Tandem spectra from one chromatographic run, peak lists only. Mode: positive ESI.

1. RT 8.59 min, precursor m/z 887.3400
416.198 70 / 472.175 22 / 473.345 15 / 695.152 15 / 713.227 29 / 714.100 15 / 733.316 42 / 794.250 27 / 812.351 100 / 813.304 26

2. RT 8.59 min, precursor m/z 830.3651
242.171 23 / 341.122 52 / 415.283 74 / 416.204 96 / 545.357 41 / 656.239 38 / 727.296 42 / 733.333 72 / 755.350 100 / 756.351 24

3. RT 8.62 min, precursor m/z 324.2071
183.169 4 / 211.150 100 / 212.124 10 / 296.213 38 / 297.156 6

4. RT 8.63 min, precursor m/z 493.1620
421.193 4 / 445.061 3 / 446.199 6 / 447.296 4 / 448.154 5 / 457.099 10 / 465.226 5 / 474.129 9 / 475.125 100 / 476.140 15

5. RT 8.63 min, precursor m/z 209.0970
86.103 19 / 149.158 6 / 164.075 14 / 168.027 14 / 181.158 100 / 182.060 7 / 190.053 7 / 191.091 17 / 192.033 5 / 199.121 13

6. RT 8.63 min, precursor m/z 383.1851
142.009 4 / 171.072 7 / 173.084 17 / 211.082 5 / 268.165 6 / 286.103 100 / 287.102 15 / 296.117 8

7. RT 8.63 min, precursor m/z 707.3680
286.169 27 / 325.120 9 / 383.292 100 / 384.150 11 / 422.165 18 / 440.233 68 / 441.161 12 / 535.272 12 / 592.247 41 / 593.370 17

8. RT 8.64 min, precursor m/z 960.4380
383.185 27 / 675.346 38 / 707.330 31 / 790.362 23 / 845.461 58 / 846.447 36 / 924.285 26 / 942.324 100 / 943.361 36 / 951.230 26

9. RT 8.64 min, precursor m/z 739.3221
302.170 55 / 353.201 36 / 359.079 18 / 381.126 38 / 410.230 37 / 420.280 21 / 438.233 100 / 439.187 17 / 551.213 21 / 569.232 74

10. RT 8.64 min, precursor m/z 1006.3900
650.296 56 / 707.309 39 / 718.293 41 / 721.296 41 / 794.377 42 / 940.301 46 / 970.367 76 / 987.316 49 / 988.374 100 / 989.356 43

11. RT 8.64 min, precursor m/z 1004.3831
414.109 21 / 860.377 13 / 905.622 15 / 938.355 46 / 950.274 15 / 968.335 100 / 969.329 38 / 976.208 14 / 986.487 42 / 987.354 44

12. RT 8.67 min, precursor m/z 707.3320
286.039 24 / 325.152 14 / 383.172 100 / 384.151 27 / 422.197 14 / 440.196 77 / 441.283 14 / 592.266 53 / 593.241 13 / 689.286 11

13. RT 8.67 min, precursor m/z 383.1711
142.091 4 / 171.144 10 / 173.078 17 / 211.070 5 / 268.111 7 / 280.101 3 / 286.132 100 / 287.089 20 / 296.162 4 / 365.074 3

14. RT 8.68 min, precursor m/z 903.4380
383.069 16 / 440.203 19 / 788.370 32 / 812.246 13 / 836.440 15 / 867.416 39 / 884.335 16 / 885.455 100 / 886.321 43 / 895.082 18

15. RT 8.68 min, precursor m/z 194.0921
94.040 3 / 118.039 8 / 120.105 2 / 136.151 45 / 148.062 22 / 152.201 8 / 158.016 3 / 166.003 3 / 176.070 100 / 176.937 5

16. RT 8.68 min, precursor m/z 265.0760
211.102 52 / 217.999 38 / 222.124 75 / 223.178 90 / 235.043 46 / 236.084 84 / 237.136 100 / 246.117 31 / 247.184 81 / 248.039 64

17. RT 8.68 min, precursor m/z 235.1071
150.096 3 / 168.020 4 / 174.966 7 / 192.090 3 / 206.071 16 / 207.074 100 / 207.991 24 / 217.093 5 / 218.096 4 / 218.967 3

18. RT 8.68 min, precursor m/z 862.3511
734.373 19 / 747.299 20 / 796.234 19 / 808.185 20 / 818.297 30 / 825.283 56 / 826.284 24 / 843.204 37 / 844.286 100 / 845.450 45

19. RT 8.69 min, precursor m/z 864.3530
578.299 75 / 677.656 35 / 693.617 34 / 709.291 39 / 788.301 52 / 819.182 31 / 828.412 44 / 837.527 30 / 845.323 54 / 846.254 100

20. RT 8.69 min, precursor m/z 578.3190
368.175 31 / 421.373 29 / 436.265 29 / 437.424 25 / 447.238 41 / 465.229 57 / 534.265 97 / 550.243 80 / 551.221 33 / 560.163 100

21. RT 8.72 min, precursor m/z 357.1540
243.104 100 / 244.061 17 / 283.046 3 / 297.100 11 / 298.054 2 / 314.136 7 / 315.101 2 / 329.130 3 / 339.149 16 / 340.076 3

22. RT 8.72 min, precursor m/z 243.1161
172.125 100 / 173.050 16 / 198.118 66 / 199.228 15 / 200.135 65 / 201.110 9 / 214.048 5 / 215.144 4 / 216.087 11 / 226.061 22

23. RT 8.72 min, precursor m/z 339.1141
96.930 10 / 243.094 100 / 244.010 16 / 268.122 26 / 278.146 15 / 283.097 10 / 293.163 10 / 296.065 49 / 297.077 16 / 321.120 21

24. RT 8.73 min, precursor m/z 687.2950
488.275 8 / 517.184 4 / 540.232 4 / 559.264 9 / 585.328 5 / 642.238 5 / 659.285 34 / 660.304 9 / 669.334 100 / 670.383 26

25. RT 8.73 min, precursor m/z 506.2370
171.196 13 / 189.076 36 / 273.173 3 / 290.182 5 / 318.157 100 / 319.159 22 / 336.118 32 / 337.106 3 / 431.095 12 / 488.087 3

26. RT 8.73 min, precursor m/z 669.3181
393.011 14 / 468.191 18 / 541.289 12 / 556.200 42 / 557.210 17 / 633.328 14 / 641.319 72 / 642.326 15 / 651.331 100 / 652.246 43

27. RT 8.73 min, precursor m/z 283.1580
211.116 22 / 223.088 10 / 235.148 27 / 236.162 8 / 239.110 100 / 240.021 17 / 247.102 22 / 248.061 5 / 265.095 23 / 266.039 5

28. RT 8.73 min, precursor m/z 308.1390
219.100 7 / 247.140 100 / 262.154 17 / 263.148 4 / 264.115 24 / 280.102 11 / 290.106 3

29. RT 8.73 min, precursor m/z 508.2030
406.179 12 / 409.115 10 / 444.231 90 / 445.216 15 / 463.145 5 / 479.233 8 / 480.178 100 / 481.225 14 / 490.222 20 / 491.231 6

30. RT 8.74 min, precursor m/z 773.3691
642.348 68 / 659.192 14 / 699.269 15 / 720.442 19 / 728.237 18 / 738.242 34 / 746.281 33 / 755.419 58 / 756.292 100 / 764.445 27

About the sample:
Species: Trichophyton erinacei
Mass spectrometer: Orbitrap Fusion
Material: culture broth extract
Extract: HP-20 resin, acetone eluate
Strain: IMI 101051
Medium: Sabouraud dextrose broth
Study: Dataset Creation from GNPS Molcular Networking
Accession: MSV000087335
